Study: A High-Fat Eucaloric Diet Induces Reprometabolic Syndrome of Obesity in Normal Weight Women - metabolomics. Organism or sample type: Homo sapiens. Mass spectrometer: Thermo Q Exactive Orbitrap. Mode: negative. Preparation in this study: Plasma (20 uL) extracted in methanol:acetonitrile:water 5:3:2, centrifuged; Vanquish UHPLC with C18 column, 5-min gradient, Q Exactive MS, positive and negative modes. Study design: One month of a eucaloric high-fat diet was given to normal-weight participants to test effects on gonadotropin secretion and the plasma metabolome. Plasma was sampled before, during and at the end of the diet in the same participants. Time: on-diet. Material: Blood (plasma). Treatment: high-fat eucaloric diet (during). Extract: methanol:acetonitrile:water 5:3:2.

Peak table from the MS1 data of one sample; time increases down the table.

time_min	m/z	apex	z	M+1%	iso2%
1.45	306.919	3.2e4	-	-	-
1.45	544.909	3.1e4	-	-	-
1.45	238.932	3.0e4	-	-	-
1.45	126.995	2.0e4	-	-	-
1.45	398.929	1.8e4	-	-	-
1.45	704.845	1.6e4	-	-	-
1.45	240.929	1.5e4	-	-	-
1.45	346.912	1.4e4	-	-	-
1.45	475.895	1.3e4	-	-	-
1.45	542.893	1.1e4	-	-	-
1.45	598.880	8.7e4	-	-	-
1.45	492.917	8.5e4	-	-	-
1.45	664.852	4.8e4	-	-	-
1.45	666.868	4.2e4	-	-	-
1.45	800.828	3.5e4	-	-	-
1.45	559.891	2.8e4	-	-	-
1.45	302.912	2.5e4	-	-	-
1.45	543.882	2.3e4	-	-	-
1.45	366.931	2.2e4	-	-	-
1.45	574.883	1.9e4	-	-	-
1.45	478.848	1.7e4	-	-	-
1.45	234.924	1.7e4	-	-	-
1.45	610.880	1.5e4	-	-	-
1.45	314.969	1.1e4	-	-	-
1.46	158.990	2.9e4	-	-	-
1.47	509.889	2.3e4	-	-	-
1.47	577.876	2.1e4	-	-	-
1.47	468.918	1.4e4	-	-	-
1.47	612.896	3.3e4	-	-	-
1.47	868.816	2.0e4	-	-	-
1.47	678.868	1.7e4	-	-	-
1.47	611.870	1.6e4	-	-	-
1.48	558.888	2.4e5	-	-	-
1.48	626.875	1.9e5	1	10	-
1.48	830.840	4.0e4	-	-	-
1.48	506.932	3.7e4	-	-	-
1.48	565.895	3.0e4	-	-	-
1.48	599.888	3.0e4	-	-	-
1.48	680.883	2.8e4	-	-	-
1.48	734.855	2.8e4	-	-	-
1.48	667.875	2.1e4	-	-	-
1.48	645.864	1.7e4	-	-	-
1.48	814.844	1.7e4	-	-	-
1.48	456.907	1.5e4	-	-	-
1.48	476.902	1.4e4	-	-	-
1.48	374.908	1.3e4	-	-	-
1.49	588.899	2.0e5	1	12	-
1.49	762.851	8.0e4	-	-	-
1.49	126.995	5.2e4	-	-	-
1.49	724.876	3.3e4	-	-	-
1.49	633.884	2.6e4	-	-	-
1.49	524.894	2.6e4	-	-	-
1.49	531.901	2.3e4	-	-	-
1.49	614.855	2.2e4	-	-	-
1.49	497.908	1.7e4	-	-	-
1.49	302.969	2.8e5	1	7	-
1.49	602.914	2.3e5	1	11	-
1.49	640.891	1.5e5	-	-	-
1.49	572.903	1.5e5	1	10	-
1.49	694.863	1.3e5	1	12	-
1.49	504.916	1.3e5	-	-	-
1.49	438.944	1.2e5	-	-	-
1.49	708.879	1.1e5	-	-	-
1.49	436.928	1.0e5	-	-	-
1.49	670.903	1.0e5	1	20	-
1.49	776.867	8.6e4	-	-	-
1.49	656.887	8.5e4	-	-	-
1.49	250.965	6.4e4	-	-	-
1.49	738.892	5.5e4	-	-	-
1.49	450.944	5.3e4	-	-	-
1.49	752.908	5.3e4	-	-	-
1.49	141.010	4.7e4	-	-	-
1.49	844.855	4.7e4	-	-	-
1.49	182.977	3.2e4	-	-	-
1.49	68.994	3.1e4	-	-	-
1.49	434.918	2.7e4	-	-	-
1.49	846.812	2.6e4	-	-	-
1.49	740.847	2.5e4	-	-	-
1.49	898.824	2.4e4	-	-	-
1.49	606.896	2.1e4	-	-	-
1.49	912.841	2.0e4	-	-	-
1.49	728.852	1.9e4	-	-	-
1.49	674.883	1.9e4	-	-	-
1.49	314.969	1.6e4	-	-	-
1.49	502.906	1.6e4	-	-	-
1.49	371.960	1.5e4	-	-	-
1.49	616.882	1.2e4	-	-	-
1.50	234.981	1.9e5	-	-	-
1.50	166.993	1.8e5	-	-	-
1.50	112.980	1.3e5	-	-	-
1.50	722.895	7.2e4	-	-	-
1.50	654.907	6.7e4	-	-	-
1.50	790.882	5.7e4	-	-	-
1.50	858.869	3.7e4	-	-	-
1.50	400.957	2.7e4	-	-	-
1.50	464.959	2.7e4	-	-	-
1.50	448.934	2.4e4	-	-	-
1.50	199.069	2.1e4	-	-	-
1.50	641.869	1.9e4	-	-	-
1.50	160.051	1.8e4	-	-	-
1.50	112.992	1.8e4	-	-	-
1.50	685.919	1.6e4	-	-	-
1.50	726.854	1.6e4	-	-	-
1.50	380.946	1.6e4	-	-	-
1.50	682.881	1.6e4	-	-	-
1.50	262.962	1.5e4	-	-	-
1.51	872.886	2.2e4	-	-	-
1.51	806.876	1.8e4	-	-	-
1.51	820.892	1.6e4	-	-	-
1.52	126.995	6.8e4	-	-	-
1.52	382.957	5.0e4	-	-	-
1.52	668.922	3.7e4	-	-	-
1.52	112.977	2.3e4	-	-	-
1.52	616.930	2.7e5	1	11	-
1.52	248.997	1.0e5	-	-	-
1.52	684.919	9.7e4	-	-	-
1.52	586.919	8.6e4	-	-	-
1.52	698.934	7.9e4	-	-	-
1.52	518.931	7.5e4	-	-	-
1.52	804.897	4.2e4	-	-	-
1.52	766.922	4.0e4	-	-	-
1.52	532.947	4.0e4	-	-	-
1.52	509.989	3.9e4	-	-	-
1.52	520.946	2.6e4	-	-	-
1.52	750.925	2.5e4	-	-	-
1.52	546.963	2.2e4	-	-	-
1.52	614.950	2.2e4	-	-	-
1.52	538.910	2.0e4	-	-	-
1.52	468.943	1.7e4	-	-	-
1.52	462.950	1.7e4	-	-	-
1.53	562.958	2.8e5	1	12	5
1.53	630.946	1.9e5	1	16	-
1.53	576.974	1.9e5	1	15	-
1.53	644.961	1.3e5	1	17	-
1.53	712.949	7.5e4	-	-	-
1.53	600.935	4.3e4	-	-	-
1.53	466.974	4.2e4	-	-	-
1.53	672.992	3.6e4	-	-	-
1.53	780.938	3.2e4	-	-	-
1.53	112.971	2.4e4	-	-	-
1.53	682.938	2.2e4	-	-	-
1.53	874.842	2.2e4	-	-	-
1.53	834.906	1.6e4	-	-	-
1.54	736.910	3.2e4	-	-	-
1.54	112.952	2.4e4	-	-	-
1.54	113.018	2.1e4	-	-	-
1.54	818.913	2.1e4	-	-	-
1.54	810.926	1.7e4	-	-	-
1.54	440.998	3.2e5	1	14	-
1.54	508.986	2.7e5	-	-	-
1.54	523.002	1.5e5	1	14	-
1.54	455.014	1.3e5	1	16	-
1.54	181.009	1.2e5	-	-	-
1.54	590.989	1.1e5	1	14	-
1.54	387.027	1.1e5	1	12	-
1.54	658.977	8.3e4	-	-	-
1.54	143.020	6.2e4	-	-	-
1.54	537.017	6.0e4	-	-	-
1.54	605.005	5.6e4	-	-	-
1.54	469.029	4.2e4	-	-	-
1.54	726.965	4.1e4	-	-	-
1.54	742.939	3.0e4	-	-	-
1.54	794.954	2.2e4	-	-	-
1.54	396.972	2.2e4	-	-	-
1.54	552.991	2.0e4	-	-	-
1.54	312.959	1.4e4	-	-	-
1.55	646.920	1.1e5	-	-	-
1.55	592.948	1.0e5	-	-	-
1.55	660.935	7.7e4	-	-	-
1.55	538.976	6.6e4	-	-	-
1.55	714.907	6.5e4	-	-	-
1.55	413.971	6.1e4	1	31	-
1.55	606.963	5.7e4	-	-	-
1.55	674.950	4.9e4	-	-	-
1.55	728.923	4.6e4	-	-	-
1.55	112.979	4.4e4	-	-	-
1.55	264.981	4.3e4	-	-	-
1.55	403.000	3.8e4	-	-	-
1.55	768.879	3.2e4	-	-	-
1.55	620.978	3.0e4	-	-	-
1.55	109.985	3.0e4	-	-	-
1.55	688.966	2.3e4	-	-	-
1.55	888.859	2.3e4	-	-	-
1.55	196.992	2.0e4	-	-	-
1.55	796.910	1.8e4	-	-	-
1.56	782.895	2.6e4	-	-	-
1.56	564.916	1.9e5	1	13	14
1.56	470.988	5.5e4	-	-	-
1.56	754.864	3.9e4	-	-	-
1.56	676.909	3.2e4	-	-	-
1.56	738.865	3.0e4	-	-	-
1.56	670.880	2.7e4	-	-	-
1.56	784.853	2.2e4	-	-	-
1.56	732.840	2.0e4	-	-	-
1.56	466.919	1.8e4	-	-	-
1.56	124.000	1.6e4	-	-	-
1.57	428.941	3.1e5	1	11	8
1.57	496.929	2.7e5	1	11	9
1.57	99.005	2.4e5	-	-	-
1.57	374.969	2.4e5	1	7	9
